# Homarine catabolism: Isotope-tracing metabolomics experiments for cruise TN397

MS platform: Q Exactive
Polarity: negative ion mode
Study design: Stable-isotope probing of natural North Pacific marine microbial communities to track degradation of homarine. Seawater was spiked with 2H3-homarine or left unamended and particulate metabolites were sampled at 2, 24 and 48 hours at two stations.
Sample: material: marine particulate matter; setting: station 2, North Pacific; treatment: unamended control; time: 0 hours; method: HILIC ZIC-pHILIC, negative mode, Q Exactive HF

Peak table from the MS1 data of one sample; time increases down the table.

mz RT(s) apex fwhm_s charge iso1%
108.0273 1267 5.4e4 9 - -
131.0605 1267 4.3e4 8 - -
66.0166 1268 7.9e4 18 - -
150.9586 1268 5.8e4 45 - -
144.0195 1269 5.0e4 17 - -
192.9720 1269 4.8e4 22 - -
243.0999 1270 5.3e4 15 - -
218.0680 1270 5.1e4 9 - -
125.0711 1270 4.9e4 21 - -
61.0013 1271 3.9e5 6 - -
135.0384 1272 6.4e4 67 - -
143.0705 1272 4.7e4 5 - -
61.0175 1273 4.1e5 6 - -
61.0045 1274 1.0e5 22 - -
199.0621 1274 8.4e4 70 - -
203.0571 1274 6.5e4 13 - -
114.0550 1274 5.0e4 27 - -
175.0619 1275 4.5e5 171 1 11
112.0029 1275 5.5e4 9 - -
255.0998 1275 5.2e4 6 - -
208.9496 1275 5.1e4 32 - -
110.0369 1275 4.9e4 6 - -
146.0463 1275 4.6e4 11 - -
194.0566 1275 4.4e4 14 - -
180.0408 1276 5.5e4 6 - -
136.0143 1276 4.9e4 6 - -
124.0397 1276 4.6e4 14 - -
121.0590 1277 6.3e4 6 - -
149.9619 1277 5.6e4 35 - -
181.0726 1277 4.4e4 5 - -
190.9183 1279 5.2e4 8 - -
103.0390 1280 4.8e4 40 - -
61.0270 1281 1.1e5 33 - -
214.0808 1281 1.1e5 35 - -
164.0571 1281 6.3e4 14 - -
124.0142 1281 5.1e4 23 - -
61.0431 1282 5.8e4 7 - -
82.0480 1282 5.5e4 19 - -
61.0087 1283 1.8e5 26 - -
61.0175 1284 2.6e5 8 - -
84.0443 1284 7.7e4 34 - -
121.0590 1284 6.8e4 25 - -
182.0565 1284 6.3e4 55 - -
207.0883 1284 6.2e4 5 - -
83.0320 1284 6.1e4 54 - -
136.0142 1284 6.0e4 8 - -
143.0453 1284 5.2e4 10 - -
172.0702 1285 5.8e4 14 - -
241.0845 1285 5.5e4 8 - -
207.9527 1286 5.1e4 8 - -
143.0705 1288 4.6e4 14 - -
96.0317 1289 4.4e4 12 - -
228.0696 1290 6.7e4 30 - -
61.0024 1291 1.8e5 14 - -
137.0711 1291 4.3e4 11 - -
69.0163 1292 6.1e4 5 - -
211.0734 1292 5.4e4 15 - -
220.0837 1292 4.3e4 25 - -
117.0196 1293 1.5e5 4 - -
192.0774 1293 5.2e4 8 - -
119.0241 1293 3.1e5 63 - -
112.0029 1293 6.2e4 12 - -
215.0936 1293 5.6e4 22 - -
243.0998 1293 4.8e4 6 - -
241.0845 1296 5.1e4 18 - -
117.0193 1297 1.4e5 6 - -
146.0463 1297 6.2e4 29 - -
100.9981 1297 4.7e4 10 - -
134.0714 1298 1.7e5 94 - -
110.0369 1298 4.9e4 11 - -
99.0189 1300 4.5e5 102 - -
96.0556 1300 2.5e5 17 - -
216.0889 1300 1.5e5 27 - -
158.0464 1300 1.1e5 33 - -
164.0652 1300 8.5e4 16 - -
203.0934 1300 8.1e4 101 - -
68.0242 1300 7.7e4 10 - -
232.0840 1300 7.6e4 37 - -
61.0045 1300 6.3e4 4 - -
176.0653 1300 5.7e4 7 - -
218.0680 1300 5.7e4 20 - -
144.0194 1300 5.1e4 6 - -
188.0936 1300 5.0e4 14 - -
226.0733 1300 4.5e4 17 - -
160.0509 1301 2.6e5 63 - -
96.0080 1301 2.1e5 36 - -
122.0713 1301 7.6e4 22 - -
103.0290 1301 6.1e4 22 - -
61.0368 1301 5.5e4 15 - -
158.0545 1301 5.3e4 7 - -
198.0781 1302 1.8e5 14 - -
188.0573 1302 1.2e5 50 - -
61.0359 1302 1.0e5 13 - -
61.0271 1302 9.3e4 25 - -
119.0353 1302 7.8e4 43 - -
153.0661 1302 6.4e4 61 - -
230.1047 1302 6.1e4 34 - -
114.0186 1303 2.3e5 46 - -
61.1154 1303 2.3e5 26 - -
123.0666 1303 6.6e4 13 - -
207.0884 1303 5.0e4 16 - -
113.0233 1304 4.9e4 22 - -
83.9930 1304 4.3e4 5 - -
93.0195 1305 6.6e4 30 - -
115.0057 1306 7.2e4 37 - -
167.0455 1306 4.5e4 11 - -
111.0189 1307 3.3e5 24 - -
117.0196 1307 1.4e5 11 - -
126.0299 1307 1.2e5 13 - -
119.0604 1307 1.1e5 52 - -
139.0616 1307 5.5e4 63 - -
213.0877 1307 5.3e4 15 - -
190.9181 1307 4.9e4 24 - -
133.0510 1308 5.6e5 171 - -
111.0553 1308 4.6e5 52 - -
187.0620 1308 2.5e5 99 - -
135.0554 1308 2.1e5 64 - -
190.0730 1308 1.8e5 32 - -
93.0447 1308 1.0e5 8 - -
149.0541 1308 1.0e5 11 - -
200.0574 1308 9.2e4 22 - -
135.0384 1308 6.9e4 18 - -
243.0999 1308 6.2e4 22 - -
180.0409 1308 6.2e4 19 - -
229.0842 1308 5.5e4 24 - -
139.0139 1308 5.2e4 10 - -
77.0134 1308 4.8e4 8 - -
149.9618 1308 6.3e4 39 - -
112.0029 1308 5.2e4 10 - -
124.0142 1308 5.2e4 15 - -
101.0597 1309 1.9e5 49 - -
228.0697 1310 5.4e4 38 - -
227.0576 1310 4.3e4 17 - -
128.0343 1311 1.0e5 34 - -
151.0697 1311 6.7e4 22 - -
192.0775 1311 5.8e4 9 - -
69.0163 1311 5.8e4 7 - -
114.0550 1311 5.2e4 14 - -
180.9576 1311 4.7e4 28 - -
66.0166 1312 6.0e4 7 - -
136.0142 1312 6.0e4 28 - -
124.0394 1314 5.8e4 5 - -
61.0270 1315 1.0e5 16 - -
213.0735 1315 7.8e4 10 - -
96.0273 1315 4.9e4 8 - -
94.9631 1317 7.1e4 60 - -
168.0772 1317 5.4e4 13 - -
61.0165 1318 4.7e5 6 - -
117.0196 1319 1.1e5 9 - -
96.0318 1319 5.8e4 11 - -
172.0509 1320 7.6e4 8 - -
182.0565 1320 6.6e4 42 - -
213.0880 1320 5.0e4 12 - -
61.0175 1322 3.9e5 15 - -
84.0443 1322 7.6e4 31 - -
181.0725 1322 7.1e4 21 - -
192.0774 1322 5.8e4 46 - -
214.9334 1322 4.8e4 24 - -
199.0734 1322 4.7e4 26 - -
61.0166 1323 4.8e5 8 - -
82.9598 1323 7.1e4 69 - -
256.9466 1323 4.4e4 11 - -
132.0387 1324 6.5e4 50 - -
142.0401 1325 1.1e5 18 - -
126.0186 1325 7.3e4 40 - -
211.0734 1325 5.4e4 42 - -
109.9410 1325 5.0e4 42 - -
69.0163 1325 4.9e4 8 - -
167.0456 1325 4.7e4 9 - -
124.0586 1325 4.4e4 13 - -
106.0162 1325 4.4e4 8 - -
133.0591 1326 1.1e5 33 - -
180.9575 1326 4.5e4 26 - -
124.0393 1326 4.3e4 18 - -
117.0197 1329 1.4e5 8 - -
61.0362 1329 1.0e5 7 - -
61.0270 1329 8.3e4 12 - -
178.0729 1330 6.1e4 24 - -
131.0434 1330 5.8e4 59 - -
160.0702 1330 5.3e4 8 - -
61.0045 1332 1.0e5 36 - -
137.0711 1333 4.9e4 25 - -
148.0620 1334 8.0e4 69 - -
143.0453 1334 6.5e4 8 - -
170.0466 1334 6.5e4 22 - -
136.0143 1334 5.7e4 36 - -
110.0369 1334 4.8e4 6 - -
88.0393 1334 4.8e4 46 - -
113.0346 1335 3.0e5 68 - -
61.9982 1335 1.1e5 22 - -
109.0033 1335 5.5e4 15 - -
121.0033 1335 4.4e4 9 - -
103.0291 1336 4.9e4 8 - -
117.0196 1337 1.3e5 9 - -
177.0412 1337 8.5e4 32 - -
176.0572 1337 8.4e4 47 - -
113.0233 1337 4.4e4 18 - -
61.0087 1338 1.7e5 14 - -
61.0271 1338 1.0e5 22 - -
115.0291 1338 9.7e4 86 - -
214.0814 1338 9.6e4 8 - -
199.0621 1338 8.3e4 44 - -
121.0590 1338 7.5e4 43 - -
99.0077 1338 5.5e4 40 - -
201.0779 1339 1.3e5 50 - -
156.0559 1339 9.0e4 60 - -
190.9182 1339 6.5e4 17 - -
143.0705 1339 4.4e4 19 - -
61.0019 1340 1.5e5 6 - -
61.0360 1340 1.0e5 10 - -
150.9586 1340 7.8e4 17 - -
208.9497 1340 4.7e4 8 - -
121.0397 1341 4.7e5 94 - -
134.0714 1341 1.6e5 59 - -
117.0196 1341 1.4e5 10 - -
100.9982 1341 5.6e4 13 - -
178.0729 1342 5.6e4 20 - -
108.0322 1342 4.7e4 16 - -
153.0661 1342 4.5e4 11 - -
230.1047 1343 6.7e4 24 - -
243.0998 1343 5.2e4 6 - -
111.0553 1344 4.4e5 159 - -
149.0460 1344 3.6e5 171 - -
67.0289 1344 3.0e5 171 - -
140.0456 1344 2.6e5 69 - -
139.0504 1344 2.2e5 88 - -
120.0193 1344 2.0e5 103 - -
108.0556 1344 1.8e5 95 - -
135.0302 1344 1.7e5 112 - -
137.0459 1344 1.4e5 36 - -
107.0368 1344 1.2e5 93 - -
184.0623 1344 1.2e5 57 - -
143.0354 1344 9.2e4 28 - -
207.0884 1344 8.5e4 8 - -
204.0887 1344 8.1e4 34 - -
109.0033 1344 8.0e4 19 - -
206.0680 1344 6.1e4 32 - -
146.0464 1344 5.9e4 21 - -
255.1000 1344 4.7e4 6 - -
189.0777 1345 3.0e5 63 - -
177.0776 1345 2.5e5 166 - -
151.0617 1345 1.2e5 29 - -
79.0290 1345 1.2e5 48 - -
132.0194 1345 1.1e5 27 - -
160.0702 1345 6.9e4 11 - -
163.0505 1345 6.6e4 8 - -
114.0550 1345 5.7e4 19 - -
96.0317 1345 5.6e4 30 - -
143.0453 1345 4.5e4 8 - -
169.0513 1346 8.3e4 29 - -
272.9244 1346 6.0e4 40 - -
76.0028 1347 2.5e5 86 - -
117.0448 1347 8.5e4 53 - -
213.0736 1347 7.5e4 7 - -
115.0057 1347 6.7e4 50 - -
135.9442 1348 2.3e5 74 - -
144.0558 1348 2.3e5 48 - -
118.0036 1348 7.8e4 36 - -
227.0575 1348 6.4e4 27 - -
199.0735 1349 4.9e4 27 - -
215.0936 1350 5.5e4 15 - -
76.9688 1351 7.3e4 37 - -
61.0359 1352 1.0e5 51 - -
144.0195 1352 4.6e4 28 - -
241.0844 1352 4.5e4 11 - -
217.0728 1352 6.7e4 70 - -
61.0088 1354 1.8e5 20 - -
185.0463 1354 6.0e4 31 - -
124.0463 1354 4.7e4 11 - -
87.0188 1355 1.4e5 219 - -
147.0556 1355 8.5e4 31 - -
91.0307 1355 6.0e4 8 - -
228.0698 1355 5.0e4 9 - -
109.9409 1355 4.6e4 16 - -
174.0667 1356 1.3e5 8 - -
219.0884 1356 6.3e4 102 - -
189.0414 1356 4.8e4 8 - -
117.0197 1357 1.2e5 13 - -
61.0175 1358 4.5e5 4 - -
164.0570 1358 6.3e4 47 - -
181.0725 1358 5.1e4 30 - -
237.0892 1358 4.4e4 11 - -
115.0390 1360 1.9e5 230 - -
155.0355 1360 5.8e4 47 - -
61.0270 1361 9.7e4 8 - -
220.0837 1361 6.2e4 15 - -
272.9244 1361 5.3e4 44 - -
190.9181 1361 4.9e4 16 - -
69.0163 1362 5.1e4 6 - -
61.0013 1363 3.6e5 9 - -
214.0804 1365 1.1e5 32 - -
171.1383 1366 5.3e4 42 - -
196.0624 1367 6.9e4 38 - -
131.0434 1367 5.4e4 16 - -
68.0242 1367 4.7e4 7 - -
77.0134 1367 4.3e4 9 - -
117.0196 1367 1.2e5 8 - -
173.0462 1368 2.0e5 98 - -
93.0276 1368 9.0e4 23 - -
226.0734 1368 6.2e4 35 - -
84.0443 1369 9.8e4 15 - -
146.0462 1369 6.9e4 14 - -
229.0842 1369 6.6e4 15 - -
178.0729 1369 6.0e4 24 - -
230.1048 1369 5.9e4 18 - -
110.0369 1369 5.3e4 20 - -
122.0431 1369 5.2e4 12 - -
139.0140 1369 5.2e4 16 - -
180.0409 1369 4.9e4 27 - -
73.0157 1370 4.1e5 12 - -
84.0192 1370 2.7e5 31 - -
127.0503 1370 1.9e5 119 - -
61.0267 1370 8.2e4 14 - -
170.0564 1370 6.2e4 27 - -
83.9930 1370 5.9e4 9 - -
121.0033 1370 5.1e4 35 - -
214.9333 1370 4.6e4 9 - -
99.0440 1370 4.3e4 9 - -
228.0889 1372 9.5e4 25 - -
243.0997 1372 5.3e4 15 - -
89.0134 1373 2.6e5 171 - -
203.0570 1374 8.2e4 60 - -
232.0840 1374 7.5e4 24 - -
218.0680 1374 6.8e4 10 - -
83.0320 1374 6.4e4 33 - -
168.0771 1374 5.9e4 35 - -
211.0734 1374 5.4e4 5 - -
255.1001 1374 5.1e4 23 - -
185.0463 1374 4.9e4 16 - -
123.0190 1375 2.0e5 98 - -
117.0198 1375 1.6e5 19 - -
191.0569 1375 1.3e5 25 - -
182.0565 1375 9.0e4 23 - -
94.0399 1375 8.4e4 16 - -
174.0779 1375 8.0e4 22 - -
125.0710 1375 6.9e4 60 - -
88.0392 1375 5.8e4 14 - -
139.0616 1375 5.5e4 21 - -
165.0662 1375 5.4e4 8 - -
149.0824 1375 4.3e4 17 - -
227.0576 1375 4.3e4 38 - -
61.1154 1376 2.5e5 49 - -
61.9981 1376 1.1e5 34 - -
103.0390 1376 5.8e4 49 - -
199.1700 1376 5.0e4 6 - -
314.8813 1376 4.7e4 9 - -
61.0088 1377 1.5e5 20 - -
141.0660 1377 7.2e4 10 - -
66.0166 1377 6.9e4 75 - -
69.0163 1377 6.8e4 13 - -
82.0480 1377 6.6e4 19 - -
93.0196 1377 6.3e4 34 - -
153.0661 1377 6.2e4 30 - -
207.0884 1377 4.9e4 22 - -
144.0195 1378 4.3e4 14 - -
94.9919 1379 2.2e5 53 - -
83.9930 1381 5.2e4 22 - -
211.9119 1381 4.3e4 12 - -
116.9275 1382 1.6e5 112 - -
208.9496 1382 5.2e4 24 - -
191.9750 1382 4.7e4 6 - -
81.0447 1383 5.1e5 66 - -
176.0572 1383 6.4e4 14 - -
146.0463 1383 4.6e4 7 - -
178.0616 1384 1.6e5 8 - -
61.0268 1384 7.3e4 24 - -
108.0273 1384 4.9e4 28 - -
61.0368 1387 5.8e4 12 - -
192.0774 1387 5.6e4 19 - -
226.0732 1387 4.3e4 8 - -
115.0390 1389 1.5e5 12 - -
61.0026 1390 7.6e4 8 - -
84.0444 1394 5.6e4 12 - -
191.0933 1396 6.0e4 18 - -
200.0574 1396 5.6e4 8 - -
156.0559 1396 4.9e4 11 - -
144.0195 1396 4.4e4 24 - -
153.0411 1396 4.4e4 8 - -
61.0272 1398 1.0e5 25 - -
93.0196 1398 4.5e4 24 - -
90.0086 1399 4.5e5 4 - -
61.0088 1399 1.0e5 20 - -
207.0884 1399 6.5e4 17 - -
118.0037 1399 5.3e4 16 - -
147.0555 1399 5.2e4 23 - -
96.0273 1399 4.3e4 14 - -
162.0777 1400 5.0e4 17 - -
127.0391 1401 4.5e4 30 - -
76.9902 1402 3.1e5 96 - -
190.9743 1403 1.2e5 71 - -
133.9842 1403 1.2e5 50 - -
61.9981 1403 9.0e4 15 - -
192.9720 1403 5.5e4 80 - -
190.9182 1403 4.7e4 48 - -
174.9405 1405 4.6e4 15 - -
199.1701 1406 4.3e4 23 - -
66.0166 1407 7.0e4 10 - -
83.9930 1407 5.5e4 42 - -
61.1154 1409 2.0e5 27 - -
61.0042 1410 7.8e4 11 - -
